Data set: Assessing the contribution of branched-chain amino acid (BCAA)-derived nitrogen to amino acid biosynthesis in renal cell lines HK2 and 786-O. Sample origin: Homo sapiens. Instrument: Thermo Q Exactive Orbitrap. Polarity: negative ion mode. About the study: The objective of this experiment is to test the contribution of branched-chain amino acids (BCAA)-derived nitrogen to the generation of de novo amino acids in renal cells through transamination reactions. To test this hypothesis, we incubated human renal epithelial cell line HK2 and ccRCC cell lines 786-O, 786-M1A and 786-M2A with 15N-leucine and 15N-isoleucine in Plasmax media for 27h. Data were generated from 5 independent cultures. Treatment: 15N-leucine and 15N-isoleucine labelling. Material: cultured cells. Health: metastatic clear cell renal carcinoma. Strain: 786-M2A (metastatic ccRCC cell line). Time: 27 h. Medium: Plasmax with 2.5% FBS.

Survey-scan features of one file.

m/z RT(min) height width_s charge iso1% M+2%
80.965 3.27 1.5e5 243 - - -
312.913 3.27 1.0e5 87 - - -
89.015 3.27 8.4e4 8 - - -
277.924 3.27 5.4e4 14 - - -
228.931 3.30 4.6e5 140 - - -
294.903 3.30 2.2e5 55 - - -
245.038 3.30 5.6e4 13 - - -
330.861 3.30 5.4e4 23 - - -
112.051 3.32 6.7e5 5 - - -
129.019 3.32 8.8e4 176 - - -
192.997 3.32 6.5e4 17 - - -
116.959 3.32 6.2e4 198 - - -
288.985 3.32 5.5e4 18 - - -
171.960 3.34 5.3e4 15 - - -
187.041 3.36 8.4e5 13 1 7 -
90.971 3.36 2.8e5 213 - - -
186.045 3.36 1.9e5 13 - - -
202.071 3.36 6.7e4 12 - - -
244.905 3.36 5.6e4 66 - - -
116.928 3.38 4.9e5 10 - - -
103.999 3.38 4.8e5 12 - - -
156.963 3.38 4.6e5 15 - - -
162.960 3.38 3.3e5 191 - - -
76.970 3.38 2.1e5 15 - - -
312.010 3.38 6.4e4 126 - - -
157.123 3.40 1.0e6 9 - - -
99.081 3.40 5.3e4 162 - - -
89.016 3.42 7.0e4 18 - - -
440.859 3.44 5.7e4 26 - - -
101.981 3.47 9.9e4 31 - - -
310.877 3.47 5.2e4 85 - - -
129.092 3.49 5.6e5 6 - - -
268.924 3.49 6.1e4 89 - - -
94.993 3.49 5.4e4 9 - - -
125.900 3.53 2.3e5 14 - - -
148.970 3.53 5.2e4 18 - - -
85.029 3.55 2.9e5 40 - - -
208.118 3.55 8.9e4 14 - - -
94.030 3.55 8.3e4 202 - - -
314.930 3.55 5.5e4 37 - - -
76.970 3.57 1.9e5 13 - - -
135.066 3.57 1.7e5 4 - - -
235.953 3.59 5.8e5 33 - - -
140.010 3.59 9.7e4 15 - - -
235.072 3.59 7.8e4 10 - - -
249.048 3.64 5.2e5 13 1 10 -
306.057 3.64 1.6e5 13 - - -
375.999 3.64 9.7e4 14 - - -
94.993 3.64 6.1e4 13 - - -
146.045 3.66 2.7e5 20 - - -
351.132 3.66 2.4e5 12 1 20 -
201.012 3.66 8.6e4 22 - - -
310.028 3.66 8.5e4 13 - - -
415.992 3.66 6.9e4 15 - - -
135.066 3.68 5.2e5 14 1 6 -
338.036 3.68 2.3e5 15 1 12 -
204.063 3.68 2.1e5 18 - - -
147.045 3.68 1.4e5 13 - - -
248.053 3.68 1.2e5 18 - - -
481.963 3.68 6.6e4 17 - - -
236.952 3.68 6.3e4 29 - - -
303.095 3.68 6.1e4 14 - - -
243.061 3.68 5.8e4 15 - - -
239.039 3.68 5.6e4 15 - - -
105.936 3.70 6.5e5 76 - - -
313.930 3.70 3.4e5 45 - - -
207.829 3.70 8.1e4 167 - - -
129.032 3.72 5.2e5 6 - - -
115.003 3.72 2.0e5 27 - - -
91.040 3.74 1.4e5 22 - - -
215.837 3.74 6.3e4 22 - - -
163.896 3.74 6.0e4 52 - - -
315.096 3.76 9.4e4 14 - - -
290.000 3.76 5.3e4 19 - - -
129.092 3.81 6.3e5 24 - - -
138.019 3.81 5.7e5 225 - - -
126.905 3.81 1.3e5 19 - - -
146.045 3.83 6.0e5 10 - - -
213.012 3.83 2.9e5 22 - - -
111.020 3.85 4.7e5 13 - - -
190.009 3.85 8.5e4 22 - - -
379.977 3.85 5.4e4 21 - - -
129.032 3.87 9.0e5 9 1 7 -
116.928 3.87 4.7e5 29 - - -
279.059 3.87 7.2e4 14 - - -
284.267 3.87 5.2e4 205 - - -
84.009 3.89 3.7e5 47 - - -
302.000 3.89 3.1e5 23 - - -
76.970 3.89 2.1e5 10 - - -
212.017 3.89 6.1e4 17 - - -
131.084 3.91 5.7e5 6 - - -
155.009 3.91 5.2e5 21 - - -
130.087 3.91 3.0e5 8 - - -
150.017 3.91 2.8e5 18 1 7 -
156.007 3.91 1.5e5 19 - - -
176.817 3.94 2.1e5 69 - - -
112.017 3.94 1.0e5 21 - - -
128.030 3.94 6.4e4 21 - - -
295.973 3.94 5.9e4 23 - - -
178.815 3.96 3.5e5 58 - - -
222.764 3.96 2.6e5 47 - - -
224.762 3.96 2.2e5 29 - - -
180.812 3.96 1.7e5 69 - - -
140.986 3.96 1.1e5 19 - - -
220.766 3.96 1.0e5 29 - - -
217.082 3.96 8.0e4 22 - - -
255.981 3.96 6.7e4 26 - - -
135.066 3.96 6.5e4 9 - - -
226.760 3.96 5.5e4 18 - - -
129.092 3.98 5.7e5 5 - - -
116.928 3.98 5.5e5 10 - - -
76.970 3.98 2.3e5 8 - - -
89.024 4.00 6.0e5 10 - - -
103.999 4.00 3.1e5 6 - - -
235.082 4.00 1.8e5 24 - - -
131.090 4.02 7.8e4 9 - - -
219.186 4.04 9.6e4 216 - - -
103.015 4.04 7.5e4 10 - - -
208.028 4.06 1.6e5 26 - - -
223.133 4.06 9.4e4 222 - - -
282.108 4.06 5.8e4 15 - - -
89.024 4.09 5.1e5 5 - - -
103.999 4.09 3.2e5 6 - - -
144.030 4.13 1.0e5 24 - - -
98.024 4.15 3.0e5 59 - - -
132.867 4.15 1.4e5 46 - - -
177.033 4.15 1.0e5 53 - - -
134.865 4.15 9.0e4 47 - - -
216.061 4.17 8.1e4 22 - - -
104.035 4.17 7.0e4 26 - - -
305.049 4.19 3.3e5 37 - - -
285.157 4.19 1.8e5 15 1 17 -
98.024 4.21 2.8e5 5 - - -
231.023 4.21 2.6e5 28 - - -
284.160 4.21 2.0e5 15 - - -
168.027 4.21 8.2e4 29 - - -
187.072 4.21 7.4e4 31 - - -
103.999 4.24 3.7e5 10 - - -
116.035 4.24 3.7e5 24 - - -
76.970 4.24 2.3e5 8 - - -
119.035 4.24 5.3e4 31 - - -
123.902 4.26 8.2e5 136 - - -
320.010 4.26 2.0e5 25 1 18 -
215.066 4.26 1.2e5 40 - - -
86.025 4.26 6.6e4 217 - - -
129.092 4.28 6.1e5 17 - - -
116.928 4.28 5.2e5 14 - - -
124.991 4.28 2.3e5 23 - - -
219.166 4.28 8.5e4 45 - - -
219.164 4.30 9.1e4 97 - - -
334.026 4.30 7.5e4 15 - - -
160.061 4.32 1.6e5 20 - - -
189.040 4.32 9.3e4 24 - - -
199.133 4.32 6.2e4 200 - - -
411.089 4.32 6.2e4 98 - - -
202.108 4.32 5.9e4 18 - - -
96.977 4.34 2.5e5 167 - - -
219.207 4.34 5.3e4 19 - - -
125.900 4.36 2.9e5 91 - - -
192.033 4.36 6.4e4 24 - - -
103.999 4.38 3.8e5 14 - - -
94.993 4.38 6.8e4 10 - - -
170.996 4.40 4.7e5 45 - - -
219.183 4.42 7.6e4 142 - - -
154.947 4.47 8.0e5 81 - - -
173.957 4.47 4.4e5 117 - - -
85.029 4.47 3.2e5 51 - - -
178.071 4.47 3.0e5 17 - - -
116.071 4.47 2.3e5 18 - - -
206.046 4.47 7.4e4 188 - - -
170.079 4.49 9.5e4 22 - - -
167.979 4.49 6.2e4 18 - - -
219.141 4.49 5.6e4 49 - - -
148.043 4.49 5.5e4 5 - - -
94.993 4.49 5.4e4 9 - - -
174.954 4.51 2.6e5 116 - - -
76.970 4.51 2.4e5 22 - - -
304.052 4.51 2.2e5 36 - - -
214.070 4.51 8.8e4 54 - - -
223.798 4.51 6.0e4 115 - - -
121.029 4.53 7.3e5 121 - - -
84.009 4.53 3.2e5 17 - - -
145.123 4.53 2.2e5 147 - - -
171.076 4.53 1.7e5 41 - - -
267.073 4.53 5.9e4 15 - - -
177.091 4.55 9.1e4 225 - - -
93.019 4.57 1.0e5 206 - - -
96.985 4.59 6.6e4 203 - - -
283.163 4.59 5.9e4 21 - - -
156.066 4.62 9.2e4 119 - - -
94.993 4.62 7.2e4 18 - - -
102.056 4.64 2.3e5 59 - - -
115.040 4.64 1.8e5 90 - - -
116.928 4.66 5.8e5 18 - - -
130.095 4.66 5.9e4 112 - - -
301.120 4.66 5.6e4 14 - - -
103.999 4.68 3.8e5 10 - - -
272.882 4.68 1.9e5 135 - - -
292.891 4.68 7.4e4 83 - - -
302.116 4.73 7.5e4 14 - - -
